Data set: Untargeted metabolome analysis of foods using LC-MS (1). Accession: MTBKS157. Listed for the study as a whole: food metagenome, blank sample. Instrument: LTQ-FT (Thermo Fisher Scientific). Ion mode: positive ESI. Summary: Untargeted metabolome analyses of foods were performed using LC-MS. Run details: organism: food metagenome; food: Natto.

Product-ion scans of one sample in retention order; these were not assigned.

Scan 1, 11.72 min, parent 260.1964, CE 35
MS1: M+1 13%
mz,intensity
243.126,26
242.142,100
197.132,14
147.067,13
130.051,2
129.096,48
84.017,4

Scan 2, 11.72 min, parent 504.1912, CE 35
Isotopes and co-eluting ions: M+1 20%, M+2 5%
mz,intensity
487.391,25
486.372,100
485.339,63
469.489,25
468.360,43
467.669,10
417.341,8
416.350,9
398.394,19
390.263,12
381.312,10
375.245,7
373.273,14
371.355,8
357.232,43
342.239,10
339.273,8
276.259,9
275.213,8
270.286,19
262.167,99
253.118,24
245.231,11
244.241,16
242.051,20
226.131,9
224.950,9
148.021,18

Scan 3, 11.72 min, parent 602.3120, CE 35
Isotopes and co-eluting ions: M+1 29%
mz,intensity
593.488,21
592.652,38
585.424,48
584.397,100
583.412,53
567.494,10
566.490,25
565.411,27
558.499,5
557.279,8
548.364,7
537.348,7
519.156,8
516.303,6
487.402,6
486.301,7
474.460,5
473.431,6
456.415,9
455.349,8
454.479,6
446.359,8
414.255,14
403.343,6
400.347,15
378.906,6
356.338,6
260.126,30

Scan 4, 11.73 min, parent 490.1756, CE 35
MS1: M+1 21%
mz,intensity
480.970,7
473.330,23
472.307,100
471.379,65
455.307,7
454.394,13
453.297,5
437.243,3
426.507,4
422.433,3
418.277,4
402.429,4
400.086,3
375.249,16
374.328,8
370.411,4
361.211,11
344.306,5
343.216,11
342.412,7
303.364,5
276.171,7
258.054,5
248.056,3
244.107,4
204.180,4
175.028,5
147.961,22

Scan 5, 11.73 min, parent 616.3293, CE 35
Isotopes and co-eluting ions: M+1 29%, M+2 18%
mz,intensity
607.773,5
606.765,5
599.449,36
598.374,74
597.369,38
585.413,8
581.425,10
580.410,9
572.256,19
554.182,5
530.562,6
501.473,18
497.145,4
488.450,6
487.345,7
483.426,5
466.275,4
400.334,100
383.276,12
382.256,17
372.313,12
366.289,5
364.178,6
355.283,7
331.265,18
313.074,8
286.104,4
244.157,12

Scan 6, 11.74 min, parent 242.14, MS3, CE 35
mz,intensity
225.094,38
224.112,3
197.100,53
129.057,100

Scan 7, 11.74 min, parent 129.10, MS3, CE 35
mz,intensity
111.232,2
100.963,13
83.934,100

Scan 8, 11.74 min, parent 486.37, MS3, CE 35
mz,intensity
470.146,9
469.452,100
468.296,95
458.450,20
457.293,15
452.294,18
451.292,15
450.397,14
442.416,19
441.794,14
434.610,8
424.667,8
399.381,9
382.474,8
381.410,18
373.251,24
371.439,9
357.349,15
344.335,11
339.726,11
329.217,11
313.960,14
271.164,25
266.390,9
253.194,38
245.891,8
225.228,9
210.147,10

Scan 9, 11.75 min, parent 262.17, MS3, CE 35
mz,intensity
245.208,100
244.159,91
227.056,5
226.126,37
209.227,7
198.184,14
147.118,34
129.083,34
84.063,5

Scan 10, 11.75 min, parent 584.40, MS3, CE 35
mz,intensity
574.575,5
567.361,25
566.327,100
557.424,3
549.568,7
548.505,8
535.276,3
523.658,6
519.490,8
494.531,4
470.632,6
469.667,9
467.406,5
456.357,14
416.416,4
357.326,4
345.202,3
341.251,5
338.512,5
327.208,5
311.379,4
296.838,3
292.248,7
278.120,3
266.117,4
240.182,5
223.127,5
197.202,4

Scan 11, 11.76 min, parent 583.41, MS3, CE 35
mz,intensity
566.539,100
565.580,32
548.424,7
532.548,7
523.246,8
522.353,13
512.634,18
508.241,8
506.702,13
497.300,20
496.626,19
495.355,28
458.615,5
456.561,5
454.414,12
414.122,10
403.434,7
362.269,6
322.319,28
309.330,34
304.500,13
238.759,4

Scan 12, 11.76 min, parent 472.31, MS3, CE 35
mz,intensity
455.183,46
454.311,100
440.392,6
438.250,6
437.466,39
436.076,14
428.345,9
411.666,7
400.473,12
394.454,8
385.350,5
373.254,27
358.311,5
356.478,6
342.279,6
339.864,14
327.152,12
326.059,26
306.377,6
286.087,12
258.247,9
255.184,6
253.078,8
241.125,7
239.071,28
211.941,6
175.338,7
120.286,9

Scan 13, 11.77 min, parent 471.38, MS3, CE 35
mz,intensity
455.261,32
454.340,100
453.262,88
443.635,8
442.354,11
437.482,29
435.252,26
427.451,12
424.425,10
419.489,11
410.262,18
407.438,21
402.420,11
400.191,10
393.349,20
374.215,15
373.424,48
355.401,19
339.209,13
325.208,36
314.255,8
304.284,12
274.325,12
246.337,15
230.403,9
226.247,15
224.650,10
197.019,17

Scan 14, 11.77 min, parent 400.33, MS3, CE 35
mz,intensity
383.377,49
382.277,100
366.365,5
364.289,14
346.338,3
341.533,2
279.616,2
175.125,10
157.000,4

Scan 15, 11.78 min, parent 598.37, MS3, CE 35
mz,intensity
581.454,100
580.259,99
570.278,28
564.429,14
562.689,29
556.722,8
554.393,65
533.402,8
520.209,10
479.178,20
470.419,11
466.251,9
465.461,22
452.383,32
451.519,10
440.164,8
398.417,8
390.251,10
373.278,12
370.829,17
354.318,24
310.087,9
297.588,10
257.335,10
244.108,12
241.404,11
225.982,8
198.055,12

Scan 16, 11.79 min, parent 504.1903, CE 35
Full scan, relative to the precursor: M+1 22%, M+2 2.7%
mz,intensity
495.083,8
487.285,18
486.324,95
485.358,100
469.318,21
468.246,64
417.375,11
399.370,10
398.337,13
390.241,10
375.382,13
372.330,9
358.314,15
357.262,49
356.359,9
276.173,17
275.228,8
270.271,15
262.095,69
258.242,8
253.147,21
245.188,11
243.967,16
242.239,15
227.221,9
226.097,12
225.069,8
147.043,10

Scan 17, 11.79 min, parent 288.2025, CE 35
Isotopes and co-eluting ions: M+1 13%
mz,intensity
278.889,5
271.190,100
270.303,41
254.174,4
253.162,20
242.278,2
229.184,17
228.180,8
225.189,3
175.087,64
158.125,6
157.035,11
156.039,12
140.025,4

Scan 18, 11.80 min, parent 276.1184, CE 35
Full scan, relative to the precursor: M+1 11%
mz,intensity
259.054,88
258.076,100

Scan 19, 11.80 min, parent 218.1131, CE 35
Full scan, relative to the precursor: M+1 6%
mz,intensity
201.113,64
200.072,100

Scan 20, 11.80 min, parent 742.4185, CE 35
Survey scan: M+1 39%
mz,intensity
725.587,29
724.504,100
707.564,7
706.437,4
698.276,2
682.619,2
586.446,3
501.347,41
484.292,6
483.576,4
441.244,6
406.290,2
404.313,12
386.267,3
345.146,4
289.226,71
272.270,14

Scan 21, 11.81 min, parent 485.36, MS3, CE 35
mz,intensity
476.803,12
469.357,7
468.384,100
467.537,60
455.524,9
453.369,7
442.499,8
422.321,17
400.567,8
398.463,18
381.292,10
374.469,9
372.075,11
371.397,11
370.484,25
362.298,20
357.352,28
356.159,9
343.548,8
339.194,49
333.977,13
325.081,10
321.452,9
303.280,15
239.341,8
226.099,8
210.091,30
180.175,8

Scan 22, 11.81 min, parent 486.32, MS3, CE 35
mz,intensity
477.227,15
469.360,52
468.379,100
458.427,40
451.377,14
433.146,5
407.490,10
406.776,8
401.245,10
399.341,8
384.349,10
383.535,8
357.207,12
354.457,24
340.352,12
339.305,31
337.363,14
335.227,7
329.246,14
327.549,8
323.237,13
288.174,5
276.234,6
271.003,7
261.965,5
234.316,8
225.947,10
208.285,6

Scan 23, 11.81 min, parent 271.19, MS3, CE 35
mz,intensity
254.194,43
229.297,3
228.242,100
226.033,2
225.136,35
212.198,2
210.169,5
208.149,6
182.156,5
158.088,25
156.047,36
139.985,6

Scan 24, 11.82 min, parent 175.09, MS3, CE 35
mz,intensity
158.085,100
157.011,75
140.151,6
139.485,3
130.077,26
115.970,41
111.951,3
69.933,4
59.885,12

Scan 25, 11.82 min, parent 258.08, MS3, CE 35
mz,intensity
241.141,19
240.074,100
222.971,6
215.238,6
212.056,64
183.064,22
128.931,31
82.877,13

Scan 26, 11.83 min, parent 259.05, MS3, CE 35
mz,intensity
240.997,100
223.018,5
213.015,5
212.092,4

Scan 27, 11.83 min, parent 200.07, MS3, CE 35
mz,intensity
182.019,8
154.052,100
129.048,20
82.965,52

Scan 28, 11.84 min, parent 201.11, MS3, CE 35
mz,intensity
183.939,9
182.948,100
172.847,3
155.007,42
89.956,33

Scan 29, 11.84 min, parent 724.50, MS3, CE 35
mz,intensity
708.655,4
707.630,100
706.545,27
690.446,9
674.259,2
673.138,3
672.236,3
664.623,4
663.822,2
612.185,2
605.544,3
594.293,4
577.312,5
567.909,3
562.324,2
550.599,2
496.530,3
484.573,3
483.501,15
482.604,3
466.362,6
449.248,8
432.282,3
423.361,5
406.333,12
368.385,3
309.143,4
272.350,6

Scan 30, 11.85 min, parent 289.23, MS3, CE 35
mz,intensity
272.136,100
255.277,4

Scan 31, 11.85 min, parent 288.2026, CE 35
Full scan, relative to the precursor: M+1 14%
mz,intensity
271.184,100
270.191,29
254.181,3
253.182,15
242.301,2
229.225,13
228.172,7
175.055,60
158.097,6
157.071,10
156.031,12
140.069,3

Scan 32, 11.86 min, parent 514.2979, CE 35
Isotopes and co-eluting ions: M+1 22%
mz,intensity
497.372,87
496.319,30
495.255,11
479.445,17
478.372,8
439.265,11
426.402,3
425.478,2
415.258,3
400.274,2
385.390,3
382.233,6
381.324,11
342.165,100
325.292,64
324.254,100
307.348,22
301.281,41
297.088,3
283.242,3
252.154,5
251.153,5
243.232,9
226.134,32
214.037,29
208.157,13
197.007,5
173.025,5

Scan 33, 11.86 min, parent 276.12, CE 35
mz,intensity
259.073,71
258.081,100

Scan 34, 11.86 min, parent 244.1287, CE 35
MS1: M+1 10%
mz,intensity
227.060,88
226.066,10
198.133,2
147.061,100
129.984,12

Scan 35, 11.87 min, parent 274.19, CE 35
mz,intensity
264.977,6
257.258,100
256.137,16
240.293,3
239.149,10
228.264,3
215.200,18
214.123,7
175.155,47
158.010,5
157.041,13
142.055,7
139.986,3
111.898,2

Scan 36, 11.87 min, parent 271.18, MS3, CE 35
mz,intensity
254.133,35
236.099,3
228.245,100
225.238,31
210.126,4
208.095,9
158.084,34
156.099,36
140.045,3
115.159,4

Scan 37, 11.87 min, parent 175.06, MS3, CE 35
mz,intensity
158.062,74
157.072,100
130.043,40
115.975,46
114.764,3
114.050,2
112.920,2
111.933,24
59.889,5

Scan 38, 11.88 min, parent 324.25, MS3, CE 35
mz,intensity
307.244,100
306.213,8
208.118,50

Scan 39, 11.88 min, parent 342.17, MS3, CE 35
mz,intensity
325.274,53
324.244,100
243.090,3
214.056,22
128.997,20

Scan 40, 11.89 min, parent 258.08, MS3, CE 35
mz,intensity
241.149,18
240.140,100
223.103,7
222.054,3
215.170,8
212.166,76
194.951,2
183.029,47
158.969,3
129.027,27
82.971,11
75.874,2

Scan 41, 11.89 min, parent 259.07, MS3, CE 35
mz,intensity
241.021,100
223.014,5
213.079,9
212.234,2

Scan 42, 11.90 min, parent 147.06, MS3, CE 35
mz,intensity
129.925,100

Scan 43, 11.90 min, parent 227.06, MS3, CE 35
mz,intensity
209.131,21
199.136,97
166.140,5
165.061,3
157.886,4
156.073,4
116.013,37
97.889,9
69.923,100

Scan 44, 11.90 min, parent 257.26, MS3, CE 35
mz,intensity
240.130,37
239.013,3
214.117,100
211.087,32
196.152,2
193.986,5
158.126,16
142.032,7
140.083,8
115.034,3
112.005,3

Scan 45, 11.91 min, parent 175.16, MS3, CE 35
mz,intensity
158.060,100
157.069,82
130.008,19
115.979,42
113.102,4
111.916,17
59.982,26

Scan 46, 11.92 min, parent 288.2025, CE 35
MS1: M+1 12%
mz,intensity
271.171,100
270.190,31
253.206,15
242.114,3
229.181,16
228.113,5
175.085,62
158.118,6
157.007,8
156.020,11
139.943,3

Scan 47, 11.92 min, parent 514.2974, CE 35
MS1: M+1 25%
mz,intensity
497.304,71
496.335,23
495.376,16
479.319,22
478.341,8
439.427,10
426.234,3
415.276,4
385.353,5
381.236,10
380.151,5
368.231,3
342.193,96
325.194,71
324.254,100
307.244,15
301.239,42
296.953,3
283.203,3
253.220,3
252.164,12
251.156,8
243.189,8
226.181,25
214.036,28
209.070,3
208.223,9
173.011,3

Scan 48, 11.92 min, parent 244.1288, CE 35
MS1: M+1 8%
mz,intensity
227.117,96
226.158,14
199.129,2
146.952,100
130.074,14

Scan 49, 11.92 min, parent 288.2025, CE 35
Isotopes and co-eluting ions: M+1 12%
mz,intensity
272.200,44
271.247,100
254.178,9
253.174,15
242.214,2
230.242,5
229.168,19
228.254,6
176.147,15
175.077,68
158.014,9
157.069,15
156.081,10
140.066,4

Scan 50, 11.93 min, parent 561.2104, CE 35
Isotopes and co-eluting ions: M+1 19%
mz,intensity
551.698,6
544.412,17
543.356,100
542.328,91
526.423,6
525.362,23
524.338,6
475.398,6
474.464,14
446.385,15
433.235,5
432.271,17
415.281,6
414.246,47
397.178,7
396.282,16
357.325,23
339.306,13
315.203,10
304.198,9
303.232,14
286.189,6
258.184,12
240.113,10
219.097,53
204.064,13
200.980,5
187.036,6

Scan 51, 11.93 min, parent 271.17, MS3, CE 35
mz,intensity
254.150,36
228.244,100
225.170,36
210.164,2
208.166,8
193.038,2
182.149,7
158.032,23
156.059,26
140.066,5
112.011,4
